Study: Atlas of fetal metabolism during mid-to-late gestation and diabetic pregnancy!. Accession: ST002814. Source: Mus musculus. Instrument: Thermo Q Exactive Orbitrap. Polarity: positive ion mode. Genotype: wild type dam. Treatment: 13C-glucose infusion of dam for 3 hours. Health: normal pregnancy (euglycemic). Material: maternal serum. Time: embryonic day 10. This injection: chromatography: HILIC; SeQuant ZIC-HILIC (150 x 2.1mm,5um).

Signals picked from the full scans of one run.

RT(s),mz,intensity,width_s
418,307.025,2.8e5,24
418,212.061,2.7e5,12
418,212.084,2.2e5,27
418,212.176,2.0e5,31
418,306.148,1.8e5,18
418,176.091,1.7e5,25
418,213.094,1.5e5,34
418,771.209,1.2e5,18
418,212.081,9.6e4,34
418,774.217,8.4e4,18
418,308.114,8.1e4,28
418,306.029,6.6e4,30
418,392.119,6.4e4,12
418,310.121,6.4e4,21
418,342.149,6.3e4,12
418,218.149,6.1e4,19
418,313.045,5.7e4,21
418,203.020,4.0e4,19
421,735.232,2.2e5,16
421,290.134,2.1e5,22
421,174.087,2.0e5,25
421,231.097,1.7e5,28
421,294.117,1.7e5,19
421,502.143,1.6e5,16
421,358.196,1.1e5,19
421,245.074,9.4e4,12
421,120.056,9.2e4,15
421,292.113,8.8e4,21
421,263.073,6.9e4,16
421,487.180,5.6e4,13
421,247.139,3.5e4,12
421,159.076,3.2e4,21
425,488.176,2.4e5,19
425,405.067,2.2e5,21
425,250.050,1.3e5,21
425,494.197,1.1e5,16
425,390.104,1.1e5,19
425,250.098,1.1e5,22
425,490.183,9.2e4,16
425,304.149,8.8e4,28
425,491.186,6.2e4,13
425,222.058,5.6e4,21
425,336.086,4.5e4,16
425,258.063,4.2e4,19
425,206.102,4.2e4,34
425,247.088,4.1e4,13
428,92.061,3.0e5,9
428,156.097,2.8e5,40
428,397.120,2.2e5,19
428,392.103,2.1e5,22
428,393.106,1.7e5,22
428,385.121,1.6e5,25
428,343.152,1.4e5,19
428,86.060,1.3e5,28
428,225.046,1.1e5,25
428,407.074,9.8e4,16
428,246.085,7.6e4,19
428,233.112,6.2e4,19
428,222.036,4.7e4,21
428,212.073,4.4e4,53
428,309.031,3.7e4,19
428,280.091,3.3e4,12
431,156.024,2.8e5,31
431,389.135,2.6e5,19
431,245.080,2.3e5,19
431,156.069,2.3e5,12
431,384.118,2.3e5,25
431,290.099,1.6e5,19
431,394.110,1.3e5,22
431,386.125,1.2e5,22
431,156.067,1.0e5,12
431,156.050,9.2e4,28
431,287.089,8.4e4,16
431,156.103,7.5e4,12
431,301.141,7.4e4,28
431,156.062,7.3e4,28
431,248.094,7.2e4,15
431,114.055,6.5e4,19
431,258.095,6.5e4,12
431,321.138,5.4e4,19
431,388.131,5.2e4,16
431,82.052,5.1e4,28
431,796.235,5.1e4,31
431,202.975,4.3e4,12
434,157.074,3.1e5,37
434,271.121,2.8e5,19
434,273.128,2.2e5,19
434,272.124,1.9e5,19
434,276.138,1.7e5,19
434,90.046,1.7e5,22
434,90.032,1.6e5,22
434,464.186,9.0e4,16
434,328.185,6.4e4,15
434,374.091,5.4e4,12
434,111.055,4.3e4,185
437,156.127,2.4e5,31
437,156.070,2.4e5,37
437,458.166,2.2e5,16
437,398.032,2.1e5,24
437,156.083,2.0e5,37
437,314.145,1.5e5,28
437,705.222,1.4e5,15
437,151.088,1.3e5,28
437,329.094,1.2e5,24
437,459.169,1.2e5,19
437,460.173,8.5e4,12
437,156.086,7.6e4,31
437,461.176,7.2e4,19
437,91.052,6.7e4,19
437,273.017,6.7e4,21
437,106.086,4.4e4,25
437,747.238,4.4e4,18
437,291.118,4.1e4,19
440,114.066,3.5e5,28
440,218.079,2.6e5,18
440,523.047,2.4e5,21
440,590.112,2.1e5,18
440,773.074,2.0e5,18
440,90.064,1.5e5,22
440,343.163,1.5e5,31
440,386.145,1.4e5,40
440,90.047,1.0e5,21
440,324.149,7.7e4,28
443,501.064,1.6e5,18
443,376.050,1.6e5,21
443,626.078,1.1e5,15
443,72.056,1.0e5,27
443,87.079,9.0e4,21
443,775.070,8.4e4,12
443,253.032,7.4e4,15
446,108.011,3.2e5,24
446,147.088,2.8e5,18
446,147.067,2.8e5,24
446,156.054,2.6e5,31
446,147.049,2.3e5,28
446,130.033,2.1e5,21
446,130.089,1.8e5,21
446,126.059,9.6e4,18
446,618.180,9.4e4,43
446,126.006,9.0e4,18
446,125.984,8.4e4,15
446,110.027,6.8e4,21
446,167.048,6.0e4,21
446,388.152,5.9e4,31
446,468.107,5.3e4,15
446,970.251,5.1e4,18
449,148.099,2.8e5,18
449,147.062,2.5e5,28
449,132.119,2.1e5,28
449,129.066,1.9e5,24
449,522.119,1.8e5,12
449,130.010,1.6e5,25
449,189.123,1.5e5,24
449,217.129,1.2e5,18
449,392.165,7.8e4,37
449,387.148,7.2e4,40
452,762.244,3.2e5,21
452,171.076,2.2e5,30
452,515.187,1.3e5,21
452,204.086,1.3e5,25
452,296.155,1.2e5,15
452,302.145,1.0e5,12
452,272.090,9.9e4,18
452,161.092,9.0e4,18
452,516.191,8.9e4,21
452,517.194,8.7e4,18
452,518.197,6.2e4,18
452,75.031,4.9e4,12
455,147.064,2.3e5,15
455,185.032,1.2e5,12
455,155.042,8.3e4,12
455,261.144,6.1e4,12
455,295.113,4.5e4,12
458,161.128,2.6e5,18
458,208.118,2.0e5,24
458,173.092,1.5e5,15
458,144.982,1.0e5,36
458,268.102,9.3e4,21
458,238.092,8.8e4,24
458,338.155,6.3e4,15
461,192.159,1.8e5,18
461,143.118,1.2e5,12
465,280.263,2.7e5,12
465,514.117,2.4e5,15
465,116.071,1.7e5,45
465,345.059,1.6e5,33
465,463.097,1.0e5,12
465,204.123,9.7e4,24
467,547.118,3.2e5,14
467,256.058,2.5e5,14
467,299.304,1.3e5,21
467,256.263,6.9e4,45
470,271.570,2.1e5,54
470,172.060,1.8e5,18
470,449.962,1.5e5,15
470,421.075,1.4e5,12
470,227.113,1.2e5,18
470,683.061,1.2e5,51
473,226.025,2.1e5,39
473,464.081,2.0e5,24
473,857.098,1.9e5,18
473,125.985,1.7e5,60
473,449.002,1.7e5,60
473,676.055,1.6e5,14
473,618.111,1.4e5,18
476,515.036,3.3e5,21
476,246.539,3.3e5,12
476,623.133,2.0e5,57
476,410.018,2.0e5,24
476,629.126,1.8e5,57
476,649.097,1.6e5,15
476,828.598,1.5e5,27
476,430.991,1.4e5,49
476,235.031,1.4e5,24
476,310.070,1.1e5,60
476,88.038,9.6e4,15
476,276.195,9.6e4,183
476,503.546,8.7e4,42
476,433.330,8.6e4,48
476,71.789,7.3e4,40
476,158.011,7.2e4,52
476,165.268,7.2e4,51
479,71.678,2.9e5,30
479,579.068,2.8e5,16
479,166.026,2.8e5,57
479,247.092,2.3e5,67
479,745.088,2.1e5,16
479,293.966,1.8e5,60
479,910.105,1.8e5,16
479,709.625,1.4e5,15
479,660.889,1.4e5,15
479,331.979,1.4e5,15
479,315.003,1.3e5,18
479,342.028,1.2e5,60
479,314.917,1.2e5,58
479,315.214,1.2e5,42
479,353.048,1.2e5,57
479,660.628,1.2e5,57
479,372.260,1.0e5,36
479,631.125,8.1e4,30
482,76.040,3.2e5,24
482,328.082,2.6e5,63
482,415.553,2.5e5,15
482,867.040,1.7e5,21
482,391.101,1.5e5,64
482,983.128,1.2e5,33
482,495.055,1.1e5,15
482,77.801,8.7e4,33
482,478.097,7.4e4,21
485,164.091,1.2e5,18
485,222.079,1.1e5,13
485,128.001,9.8e4,58
485,70.065,6.4e4,28
489,506.139,3.4e5,15
489,139.018,2.9e5,79
489,118.061,2.2e5,18
489,97.992,1.6e5,66
489,472.017,1.3e5,60
489,315.086,9.5e4,49
489,81.996,7.2e4,33
489,374.065,6.4e4,15
489,137.037,6.1e4,57
489,213.094,6.0e4,18
491,669.070,2.4e5,46
491,676.045,1.4e5,18
491,673.565,1.2e5,40
491,140.000,1.1e5,48
491,371.996,1.1e5,43
491,113.071,8.2e4,12
494,330.965,3.5e5,54
494,332.116,1.5e5,39
494,838.081,1.4e5,18
494,667.077,1.4e5,37
494,661.271,1.0e5,27
494,496.185,7.4e4,18
494,241.154,7.1e4,160
497,673.064,3.4e5,31
497,176.055,2.1e5,27
497,317.055,1.4e5,30
497,293.023,1.4e5,18
497,684.048,1.2e5,22
497,132.102,8.7e4,62
497,661.536,7.3e4,27
497,650.099,5.8e4,24
500,354.011,3.3e5,18
500,331.076,3.2e5,63
500,509.545,2.6e5,21
500,508.547,2.4e5,31
500,315.129,1.4e5,36
500,672.068,1.2e5,51
500,173.021,1.1e5,15
500,372.149,1.1e5,66
503,145.049,2.9e5,22
503,71.678,1.7e5,12
503,670.068,1.5e5,27
503,661.262,1.2e5,24
503,630.127,8.7e4,55
503,81.996,7.9e4,34
503,73.524,7.0e4,64
507,670.566,2.6e5,24
507,507.050,1.9e5,51
507,523.071,1.8e5,24
507,391.085,1.5e5,60
507,515.538,1.3e5,54
507,835.086,9.0e4,12
507,660.885,8.9e4,24
507,433.024,7.7e4,21
507,86.060,6.3e4,58
510,505.048,3.3e5,24
510,393.045,2.6e5,66
510,315.009,1.4e5,43
510,857.600,1.3e5,61
510,541.081,1.1e5,21
510,359.023,8.8e4,27
510,136.021,8.1e4,622
510,230.140,6.0e4,148
513,241.031,2.2e5,21
513,212.043,2.2e5,15
513,428.035,2.1e5,18
513,195.042,1.2e5,15
513,294.238,8.7e4,21
513,175.533,8.0e4,51
516,323.056,1.8e5,57
516,449.070,1.6e5,18
516,102.051,7.4e4,15
516,78.766,5.2e4,30
519,372.189,2.2e5,31
519,77.801,8.0e4,28
519,126.103,7.9e4,31
519,672.568,6.7e4,12
522,323.180,8.0e4,16
522,372.258,5.8e4,12
522,369.001,5.5e4,19
522,180.044,4.7e4,34
525,371.074,1.4e5,73
525,91.286,7.2e4,31
528,400.144,1.3e5,22
528,194.117,7.5e4,146
528,293.018,7.3e4,16
528,472.063,6.0e4,13
528,383.216,4.5e4,42
528,158.081,3.4e4,129
531,477.065,1.1e5,13
531,172.116,8.4e4,115
531,363.034,7.5e4,19
531,299.304,7.3e4,19
531,683.062,6.6e4,13
531,256.263,4.9e4,46
531,163.053,3.7e4,65
535,142.026,2.0e5,25
535,256.165,1.3e5,183
535,212.128,1.1e5,55
535,276.155,9.4e4,13
535,212.012,9.3e4,101
535,330.169,3.4e4,123
537,413.043,1.4e5,9
537,214.099,1.2e5,61
537,212.176,9.1e4,32
537,451.003,8.4e4,9
537,124.087,6.9e4,169
537,213.094,6.7e4,70
537,504.185,5.4e4,16
537,215.094,4.6e4,63
537,318.128,2.5e4,22
537,252.144,2.3e4,120
540,337.123,1.2e5,16
540,223.074,9.6e4,22
540,212.084,9.5e4,66
540,452.987,9.1e4,13
540,666.930,6.0e4,26
540,511.020,5.9e4,13
540,548.980,3.6e4,32
540,212.053,3.4e4,39
540,101.071,1.7e4,60
544,446.993,1.3e5,16
544,212.129,1.1e5,78
544,624.974,9.6e4,16
544,293.167,8.9e4,23
544,447.991,8.5e4,19
544,454.984,5.2e4,13
544,448.988,4.9e4,16
544,681.905,3.8e4,19
544,681.949,3.7e4,56
544,544.971,3.5e4,13
544,351.187,2.5e4,13
544,329.004,2.4e4,117
544,212.138,2.4e4,53
544,155.106,2.3e4,448
544,171.138,2.1e4,63
547,414.883,1.0e5,26
547,198.097,7.8e4,29
547,152.047,7.6e4,160
547,212.105,6.5e4,43
547,528.837,5.9e4,23
547,626.814,3.4e4,16
547,531.863,3.0e4,16
547,545.968,2.9e4,13
547,196.961,2.0e4,13
547,192.050,2.0e4,20
547,168.069,1.8e4,68
